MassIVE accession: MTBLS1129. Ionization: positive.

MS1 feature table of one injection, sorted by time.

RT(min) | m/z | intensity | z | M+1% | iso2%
7.05 | 531.309 | 4.5e3 | 2 | 72 | -
7.05 | 303.194 | 4.1e3 | 2 | 50 | -
7.06 | 543.344 | 1.9e4 | 2 | 58 | -
7.06 | 282.673 | 1.1e4 | 2 | 36 | -
7.06 | 323.639 | 1.0e4 | 2 | 34 | -
7.06 | 625.312 | 9.5e3 | - | - | -
7.06 | 592.349 | 6.1e3 | 1 | 43 | 27
7.06 | 332.624 | 5.0e3 | 2 | 35 | -
7.06 | 370.364 | 3.6e3 | - | - | -
7.06 | 290.669 | 1.8e4 | - | - | -
7.06 | 752.532 | 6.2e3 | - | - | -
7.06 | 614.336 | 5.5e3 | - | - | -
7.06 | 315.650 | 4.5e3 | - | - | -
7.06 | 311.164 | 4.4e3 | - | - | -
7.07 | 735.414 | 8.0e3 | 1 | 50 | -
7.07 | 626.302 | 5.3e3 | - | - | -
7.07 | 512.415 | 5.2e3 | - | - | -
7.07 | 472.366 | 3.7e3 | - | - | -
7.08 | 376.317 | 8.2e3 | 1 | 30 | -
7.08 | 355.282 | 3.6e3 | - | - | -
7.09 | 709.497 | 3.8e3 | - | - | -
7.09 | 143.995 | 7.4e3 | - | - | -
7.09 | 413.275 | 6.4e3 | - | - | -
7.09 | 468.387 | 4.7e3 | 1 | 23 | -
7.11 | 385.287 | 5.3e3 | 1 | 25 | -
7.12 | 367.316 | 8.9e3 | 1 | 26 | -
7.12 | 475.280 | 7.3e3 | - | - | -
7.12 | 280.263 | 4.6e3 | - | - | -
7.13 | 273.646 | 9.4e3 | - | - | -
7.13 | 341.266 | 5.7e3 | - | - | -
7.13 | 297.238 | 5.2e3 | - | - | -
7.13 | 530.320 | 2.2e4 | 1 | 25 | -
7.13 | 490.332 | 9.0e3 | 1 | 29 | -
7.13 | 367.321 | 7.9e3 | 1 | 29 | -
7.13 | 503.241 | 5.5e3 | - | - | -
7.14 | 412.777 | 6.4e3 | - | - | -
7.14 | 768.558 | 3.7e3 | - | - | -
7.14 | 443.256 | 3.5e3 | - | - | -
7.15 | 294.671 | 1.4e4 | 2 | 36 | -
7.15 | 398.767 | 4.0e3 | - | - | -
7.16 | 400.773 | 3.7e3 | - | - | -
7.16 | 450.306 | 7.1e3 | - | - | -
7.16 | 261.130 | 5.8e3 | - | - | -
7.16 | 229.142 | 5.4e3 | - | - | -
7.17 | 504.341 | 4.2e3 | - | - | -
7.17 | 629.544 | 3.6e3 | - | - | -
7.18 | 371.765 | 7.4e3 | - | - | -
7.18 | 413.271 | 7.4e3 | - | - | -
7.19 | 229.139 | 5.5e3 | - | - | -
7.19 | 744.569 | 4.8e3 | - | - | -
7.19 | 261.127 | 5.4e3 | - | - | -
7.20 | 325.199 | 6.9e3 | - | - | -
7.21 | 359.151 | 9.8e3 | 1 | 23 | -
7.21 | 357.144 | 5.2e3 | - | - | -
7.21 | 383.277 | 4.1e3 | - | - | -
7.21 | 347.193 | 4.0e3 | - | - | -
7.21 | 409.165 | 3.6e3 | - | - | -
7.21 | 285.221 | 1.0e4 | 1 | 21 | -
7.21 | 388.392 | 7.4e3 | 1 | 30 | -
7.22 | 461.234 | 1.7e4 | 1 | 22 | -
7.22 | 300.288 | 1.6e4 | 1 | 21 | -
7.22 | 805.551 | 5.5e3 | - | - | -
7.22 | 466.721 | 2.6e4 | 1 | 10 | -
7.22 | 522.248 | 1.1e4 | 1 | 33 | 40
7.22 | 466.832 | 1.0e4 | 1 | 26 | -
7.22 | 445.266 | 9.1e3 | 1 | 23 | -
7.22 | 751.394 | 8.2e3 | - | - | -
7.22 | 392.289 | 5.6e3 | - | - | -
7.22 | 832.577 | 5.4e3 | - | - | -
7.22 | 463.263 | 4.3e3 | - | - | -
7.22 | 502.260 | 3.8e3 | 1 | 35 | -
7.23 | 294.315 | 2.0e4 | 1 | 24 | -
7.23 | 728.564 | 9.3e3 | - | - | -
7.23 | 485.302 | 8.4e3 | 2 | 56 | -
7.23 | 484.250 | 7.1e3 | - | - | -
7.23 | 312.324 | 6.3e3 | - | - | -
7.23 | 632.431 | 4.5e3 | 2 | 53 | -
7.23 | 567.270 | 4.0e3 | 1 | 32 | -
7.23 | 261.643 | 3.9e3 | - | - | -
7.23 | 463.257 | 3.6e3 | - | - | -
7.24 | 768.569 | 7.2e3 | - | - | -
7.24 | 448.316 | 5.9e3 | - | - | -
7.24 | 893.554 | 4.3e3 | - | - | -
7.24 | 530.361 | 8.6e3 | 1 | 37 | -
7.25 | 733.402 | 6.9e3 | 1 | 49 | -
7.25 | 702.547 | 5.9e3 | - | - | -
7.25 | 274.673 | 5.2e3 | 2 | 35 | -
7.25 | 767.405 | 4.5e3 | 1 | 44 | -
7.25 | 341.304 | 6.2e3 | 1 | 24 | -
7.25 | 229.142 | 5.5e3 | - | - | -
7.26 | 374.301 | 6.4e3 | 1 | 25 | -
7.26 | 482.419 | 1.3e4 | 1 | 29 | -
7.26 | 445.120 | 3.8e3 | - | - | -
7.27 | 485.112 | 2.1e4 | 1 | 41 | 28
7.27 | 526.315 | 1.5e4 | - | - | -
7.27 | 282.281 | 4.8e3 | - | - | -
7.27 | 548.292 | 4.2e3 | - | - | -
7.28 | 496.338 | 6.1e3 | - | - | -
7.28 | 768.574 | 5.7e3 | - | - | -
7.28 | 317.178 | 1.0e4 | 1 | 19 | -
7.28 | 400.269 | 7.6e3 | - | - | -
7.28 | 335.151 | 5.5e3 | - | - | -
7.28 | 398.762 | 3.7e3 | - | - | -
7.30 | 812.613 | 5.5e3 | - | - | -
7.30 | 751.410 | 1.4e4 | - | - | -
7.30 | 413.788 | 4.3e3 | - | - | -
7.31 | 340.393 | 8.5e3 | - | - | -
7.31 | 372.271 | 7.8e3 | - | - | -
7.32 | 493.320 | 1.9e4 | - | - | -
7.32 | 400.274 | 7.9e3 | - | - | -
7.32 | 471.335 | 3.7e3 | - | - | -
7.32 | 514.328 | 6.3e3 | - | - | -
7.33 | 280.095 | 3.6e3 | - | - | -
7.33 | 768.566 | 5.6e3 | - | - | -
7.33 | 337.272 | 3.8e3 | - | - | -
7.33 | 536.410 | 3.7e3 | - | - | -
7.34 | 143.958 | 7.9e3 | - | - | -
7.35 | 627.534 | 8.3e3 | - | - | -
7.35 | 280.098 | 3.6e3 | - | - | -
7.36 | 217.104 | 7.7e3 | - | - | -
7.36 | 472.366 | 4.9e3 | - | - | -
7.37 | 326.304 | 2.2e4 | 1 | 20 | -
7.37 | 261.130 | 6.5e3 | - | - | -
7.37 | 437.191 | 5.1e3 | 1 | 25 | -
7.37 | 504.344 | 4.6e3 | - | - | -
7.37 | 311.255 | 4.0e3 | - | - | -
7.37 | 348.285 | 4.9e3 | - | - | -
7.37 | 629.548 | 3.9e3 | 1 | 40 | -
7.38 | 428.334 | 6.6e3 | - | - | -
7.38 | 229.139 | 6.1e3 | - | - | -
7.38 | 186.980 | 3.7e3 | - | - | -
7.38 | 412.777 | 5.1e3 | - | - | -
7.39 | 768.572 | 6.3e3 | - | - | -
7.39 | 184.985 | 9.5e3 | - | - | -
7.39 | 305.246 | 3.9e3 | - | - | -
7.40 | 478.328 | 1.3e4 | - | - | -
7.40 | 627.536 | 9.1e3 | - | - | -
7.40 | 472.360 | 5.6e3 | - | - | -
7.40 | 538.342 | 4.1e3 | - | - | -
7.40 | 516.384 | 3.8e3 | - | - | -
7.40 | 614.478 | 3.9e3 | 1 | 46 | -
7.40 | 280.098 | 3.7e3 | - | - | -
7.40 | 751.395 | 3.7e3 | - | - | -
7.41 | 735.415 | 2.3e4 | 1 | 40 | -
7.41 | 496.341 | 1.0e4 | - | - | -
7.41 | 730.528 | 1.2e4 | - | - | -
7.41 | 372.272 | 6.7e3 | 1 | 29 | -
7.41 | 149.081 | 5.0e3 | - | - | -
7.41 | 340.285 | 3.8e3 | - | - | -
7.42 | 744.558 | 8.0e3 | - | - | -
7.42 | 570.458 | 5.0e3 | 1 | 26 | -
7.42 | 362.237 | 4.6e3 | - | - | -
7.43 | 546.486 | 9.2e3 | - | - | -
7.43 | 538.385 | 8.1e3 | 1 | 30 | -
7.43 | 514.324 | 4.4e3 | - | - | -
7.44 | 560.377 | 3.7e3 | - | - | -
7.46 | 396.455 | 7.0e3 | 1 | 31 | -
7.46 | 115.054 | 4.8e3 | - | - | -
7.46 | 389.172 | 4.7e3 | - | - | -
7.46 | 453.156 | 3.9e3 | - | - | -
7.46 | 382.164 | 3.8e3 | - | - | -
7.46 | 443.251 | 3.8e3 | - | - | -
7.46 | 351.218 | 2.4e4 | 1 | 34 | 17
7.46 | 329.576 | 1.6e4 | - | - | -
7.46 | 293.225 | 1.5e4 | 1 | 23 | -
7.46 | 383.166 | 1.1e4 | 1 | 24 | -
7.46 | 782.848 | 8.0e3 | - | - | -
7.46 | 518.359 | 6.4e3 | 1 | 29 | -
7.46 | 259.166 | 6.3e3 | - | - | -
7.46 | 247.167 | 5.8e3 | - | - | -
7.46 | 742.555 | 5.6e3 | - | - | -
7.46 | 831.571 | 5.1e3 | - | - | -
7.46 | 717.415 | 5.1e3 | 1 | 50 | -
7.46 | 269.224 | 5.0e3 | - | - | -
7.46 | 796.603 | 4.7e3 | - | - | -
7.46 | 357.137 | 4.7e3 | - | - | -
7.46 | 526.429 | 4.5e3 | 1 | 41 | -
7.46 | 445.335 | 4.5e3 | - | - | -
7.46 | 128.062 | 4.4e3 | - | - | -
7.46 | 723.496 | 4.2e3 | - | - | -
7.46 | 273.183 | 4.0e3 | - | - | -
7.46 | 769.575 | 3.9e3 | - | - | -
7.47 | 435.180 | 8.5e3 | 1 | 30 | -
7.47 | 794.589 | 6.1e3 | - | - | -
7.47 | 506.492 | 5.0e3 | - | - | -
7.47 | 833.585 | 4.5e3 | - | - | -
7.47 | 482.404 | 4.3e3 | - | - | -
7.47 | 245.151 | 4.0e3 | - | - | -
7.47 | 718.556 | 3.9e3 | - | - | -
7.47 | 218.151 | 3.5e3 | - | - | -
7.47 | 480.343 | 6.0e3 | - | - | -
7.47 | 796.587 | 4.4e3 | - | - | -
7.47 | 471.334 | 4.2e3 | - | - | -
7.48 | 718.572 | 4.3e3 | - | - | -
7.49 | 679.415 | 6.3e3 | - | - | -
7.49 | 460.270 | 4.0e3 | - | - | -
7.49 | 443.334 | 4.3e3 | - | - | -
7.50 | 384.306 | 3.5e3 | - | - | -
7.50 | 399.308 | 4.0e3 | - | - | -
7.51 | 310.311 | 8.7e3 | - | - | -
7.51 | 280.095 | 7.1e3 | - | - | -
7.51 | 319.191 | 5.1e3 | - | - | -
7.51 | 159.028 | 4.9e3 | - | - | -
7.51 | 256.263 | 1.9e4 | - | - | -
7.51 | 744.567 | 1.1e4 | - | - | -
7.51 | 546.486 | 8.5e3 | - | - | -
7.51 | 720.581 | 5.4e3 | - | - | -
7.51 | 166.105 | 4.4e3 | - | - | -
7.51 | 236.070 | 3.9e3 | - | - | -
7.52 | 229.142 | 6.8e3 | - | - | -
7.52 | 735.582 | 5.1e3 | - | - | -
7.52 | 133.063 | 5.0e3 | - | - | -
7.52 | 355.283 | 4.4e3 | - | - | -
7.52 | 142.986 | 5.3e3 | - | - | -
7.53 | 372.278 | 6.8e3 | - | - | -
7.53 | 378.297 | 5.3e3 | - | - | -
7.54 | 343.286 | 2.0e4 | 1 | 11 | -
7.54 | 352.177 | 1.6e4 | 1 | 23 | 45
7.54 | 255.232 | 9.6e3 | - | - | -
7.54 | 293.178 | 5.9e3 | - | - | -
7.54 | 833.581 | 4.6e3 | - | - | -
7.54 | 219.210 | 2.1e4 | 1 | 16 | -
7.54 | 311.151 | 1.7e4 | 1 | 26 | 40
7.54 | 334.204 | 6.8e3 | - | - | -
7.54 | 318.227 | 5.9e3 | 1 | 32 | -
7.54 | 218.151 | 3.6e3 | - | - | -
7.55 | 238.222 | 8.6e3 | - | - | -
7.55 | 484.437 | 7.1e3 | - | - | -
7.55 | 359.240 | 4.3e3 | - | - | -
7.55 | 735.673 | 1.7e4 | - | - | -
7.55 | 742.775 | 8.9e3 | - | - | -
7.56 | 455.181 | 2.3e4 | 1 | 22 | -
7.56 | 368.199 | 2.1e4 | 2 | 44 | -
7.56 | 714.737 | 1.8e4 | - | - | -
7.56 | 159.076 | 1.6e4 | - | - | -
7.56 | 721.185 | 1.5e4 | - | - | -
7.56 | 377.184 | 1.3e4 | 2 | 46 | -
7.56 | 473.416 | 1.2e4 | - | - | -
7.56 | 325.138 | 7.7e3 | - | - | -
7.56 | 804.395 | 7.7e3 | 1 | 46 | -
7.56 | 753.359 | 6.9e3 | 1 | 45 | -
7.56 | 378.183 | 6.3e3 | 2 | 44 | -
7.56 | 360.210 | 5.2e3 | 2 | 62 | -
7.56 | 510.451 | 6.9e3 | 1 | 29 | -
7.57 | 411.182 | 8.0e3 | - | - | -
7.57 | 484.466 | 5.1e3 | - | - | -
7.58 | 327.215 | 2.4e4 | 1 | 35 | -
7.58 | 223.167 | 6.8e3 | - | - | -
7.58 | 745.593 | 6.5e3 | - | - | -
7.58 | 633.515 | 6.1e3 | 1 | 38 | -
7.58 | 594.485 | 5.5e3 | 1 | 34 | -
7.58 | 629.543 | 5.0e3 | 1 | 43 | -
7.58 | 175.148 | 4.7e3 | - | - | -
7.58 | 733.382 | 2.5e4 | 1 | 37 | -
7.58 | 118.064 | 2.5e4 | - | - | -
7.58 | 327.219 | 2.4e4 | - | - | -
7.58 | 730.539 | 2.2e4 | - | - | -
7.58 | 259.170 | 2.0e4 | 1 | 18 | -
7.58 | 669.415 | 1.7e4 | 1 | 38 | 11
7.58 | 207.136 | 1.6e4 | 1 | 16 | -
7.58 | 814.633 | 1.3e4 | 1 | 36 | -
7.58 | 605.550 | 1.2e4 | 1 | 38 | -
7.58 | 769.579 | 1.0e4 | 1 | 72 | -
7.58 | 217.158 | 9.8e3 | - | - | -
7.58 | 732.551 | 9.5e3 | - | - | -
7.58 | 703.843 | 8.6e3 | - | - | -
7.58 | 115.053 | 7.9e3 | - | - | -
7.58 | 876.564 | 7.6e3 | 1 | 40 | -
7.58 | 410.474 | 7.4e3 | - | - | -
7.58 | 365.164 | 7.1e3 | - | - | -
7.58 | 128.061 | 7.1e3 | - | - | -
7.58 | 177.163 | 6.3e3 | - | - | -
7.58 | 185.129 | 6.2e3 | - | - | -
7.58 | 209.154 | 6.0e3 | - | - | -
7.58 | 131.085 | 5.9e3 | - | - | -
7.58 | 121.100 | 5.6e3 | - | - | -
7.58 | 688.386 | 5.3e3 | - | - | -
7.58 | 171.117 | 5.3e3 | - | - | -
7.58 | 604.536 | 5.2e3 | - | - | -
7.58 | 837.616 | 5.2e3 | 1 | 59 | -
7.58 | 592.468 | 5.2e3 | - | - | -
7.58 | 717.683 | 4.7e3 | - | - | -
7.58 | 151.147 | 4.7e3 | - | - | -
7.58 | 161.095 | 4.6e3 | - | - | -
7.58 | 506.494 | 4.5e3 | - | - | -
7.58 | 167.106 | 4.5e3 | - | - | -
7.58 | 137.134 | 4.4e3 | - | - | -
7.58 | 147.116 | 4.3e3 | - | - | -
7.58 | 105.069 | 4.3e3 | - | - | -
7.58 | 575.503 | 4.3e3 | - | - | -
7.58 | 163.149 | 4.3e3 | - | - | -
7.58 | 346.274 | 4.3e3 | - | - | -
7.58 | 848.536 | 4.1e3 | - | - | -
7.58 | 193.122 | 3.9e3 | - | - | -
7.58 | 145.101 | 3.8e3 | - | - | -
7.58 | 757.374 | 3.6e3 | - | - | -
7.58 | 264.268 | 3.5e3 | - | - | -
7.59 | 850.552 | 2.2e4 | 1 | 37 | 12
7.59 | 359.166 | 2.1e4 | 1 | 21 | -
7.59 | 766.564 | 1.4e4 | - | - | -
7.59 | 772.611 | 1.4e4 | 1 | 39 | 83
7.59 | 687.387 | 1.3e4 | 1 | 47 | 44
7.59 | 833.592 | 9.0e3 | - | - | -
7.59 | 718.554 | 7.4e3 | - | - | -
7.59 | 203.179 | 7.4e3 | - | - | -
7.59 | 813.682 | 7.1e3 | - | - | -
7.59 | 731.525 | 6.6e3 | - | - | -
7.59 | 721.580 | 6.5e3 | - | - | -
7.59 | 135.116 | 6.5e3 | - | - | -
7.59 | 249.185 | 6.2e3 | - | - | -
7.59 | 191.180 | 5.4e3 | - | - | -
7.59 | 417.197 | 5.3e3 | - | - | -
7.59 | 358.160 | 4.7e3 | - | - | -
7.59 | 795.596 | 4.4e3 | - | - | -
7.59 | 346.269 | 4.3e3 | - | - | -
7.59 | 189.124 | 4.3e3 | - | - | -
7.59 | 613.555 | 4.1e3 | 1 | 54 | -
7.59 | 515.357 | 4.1e3 | - | - | -
7.59 | 91.054 | 3.9e3 | - | - | -
7.59 | 599.501 | 3.6e3 | - | - | -
7.59 | 117.069 | 3.6e3 | - | - | -
7.59 | 675.548 | 6.7e3 | - | - | -
7.60 | 261.130 | 7.6e3 | - | - | -
7.60 | 480.343 | 1.1e4 | - | - | -
7.60 | 358.276 | 5.6e3 | - | - | -
7.61 | 313.272 | 5.8e3 | - | - | -
7.62 | 425.287 | 1.3e4 | - | - | -
7.62 | 371.268 | 1.0e4 | - | - | -
7.62 | 450.293 | 7.2e3 | - | - | -
7.63 | 343.788 | 9.2e3 | - | - | -
7.63 | 225.911 | 3.7e3 | - | - | -
7.63 | 149.081 | 4.6e3 | - | - | -
7.64 | 472.361 | 4.1e3 | - | - | -
7.65 | 174.127 | 3.8e3 | - | - | -
7.65 | 369.208 | 1.4e4 | - | - | -
7.65 | 313.252 | 1.1e4 | 1 | 23 | -
7.65 | 385.179 | 4.5e3 | - | - | -
7.66 | 387.182 | 2.1e4 | 1 | 22 | 33
7.66 | 333.268 | 5.4e3 | - | - | -
7.66 | 719.577 | 4.1e3 | - | - | -
7.66 | 375.227 | 2.1e4 | - | - | -
7.66 | 388.181 | 3.9e3 | - | - | -
7.67 | 718.573 | 6.8e3 | - | - | -
7.67 | 182.961 | 4.5e3 | - | - | -
7.67 | 601.517 | 4.1e3 | - | - | -
7.67 | 443.249 | 3.8e3 | - | - | -
7.67 | 364.264 | 3.5e3 | - | - | -
7.67 | 625.518 | 3.5e3 | - | - | -
7.68 | 748.525 | 1.4e4 | 1 | 67 | -
7.68 | 376.318 | 1.0e4 | 1 | 24 | -
7.68 | 437.194 | 6.1e3 | 1 | 31 | -
7.68 | 724.519 | 2.6e4 | - | - | -
7.68 | 833.589 | 1.4e4 | - | - | -
7.68 | 603.533 | 1.4e4 | - | - | -
7.68 | 546.484 | 1.2e4 | 1 | 42 | -
7.68 | 577.519 | 1.1e4 | 1 | 40 | -
7.68 | 774.537 | 1.1e4 | - | - | -
7.68 | 189.163 | 1.0e4 | - | - | -
7.68 | 720.578 | 9.4e3 | 1 | 57 | -
7.68 | 793.547 | 9.0e3 | - | - | -
7.68 | 878.584 | 8.5e3 | 1 | 38 | -
7.68 | 848.535 | 8.3e3 | 1 | 31 | -
7.68 | 147.116 | 8.1e3 | - | - | -
7.68 | 872.535 | 7.9e3 | 1 | 37 | -
7.68 | 133.100 | 7.8e3 | - | - | -
7.68 | 163.147 | 7.7e3 | - | - | -
7.68 | 341.304 | 7.5e3 | - | - | -
7.68 | 764.542 | 7.0e3 | - | - | -
7.68 | 360.225 | 7.0e3 | - | - | -
7.68 | 259.242 | 5.7e3 | - | - | -
7.68 | 303.218 | 5.5e3 | - | - | -
7.68 | 826.565 | 5.5e3 | - | - | -
7.68 | 709.492 | 5.3e3 | 1 | 36 | -
7.68 | 731.599 | 5.2e3 | - | - | -
7.68 | 616.470 | 4.6e3 | - | - | -
7.68 | 121.100 | 4.3e3 | - | - | -
7.68 | 91.054 | 4.2e3 | - | - | -
7.68 | 866.528 | 4.1e3 | - | - | -
7.68 | 802.513 | 4.1e3 | - | - | -
7.68 | 414.270 | 3.9e3 | - | - | -
7.68 | 860.614 | 3.5e3 | - | - | -
7.68 | 219.210 | 3.5e3 | - | - | -
7.69 | 742.559 | 2.6e4 | 1 | 45 | -
7.69 | 725.830 | 2.1e4 | - | - | -
7.69 | 723.494 | 2.0e4 | - | - | -
7.69 | 783.070 | 1.6e4 | - | - | -
7.69 | 854.563 | 1.6e4 | 1 | 40 | -
7.69 | 856.577 | 1.5e4 | 1 | 37 | 23
7.69 | 361.234 | 1.5e4 | - | - | -
7.69 | 666.479 | 1.5e4 | 1 | 33 | -
7.69 | 876.567 | 1.4e4 | 1 | 46 | -
7.69 | 627.532 | 1.2e4 | 1 | 41 | -
7.69 | 808.869 | 1.2e4 | - | - | -
7.69 | 824.551 | 1.2e4 | - | - | -
7.69 | 776.553 | 1.1e4 | - | - | -
7.69 | 175.148 | 1.1e4 | - | - | -
7.69 | 161.132 | 1.1e4 | - | - | -
7.69 | 799.542 | 1.0e4 | 1 | 35 | -
7.69 | 639.390 | 1.0e4 | 1 | 45 | 55
7.69 | 393.199 | 9.6e3 | - | - | -
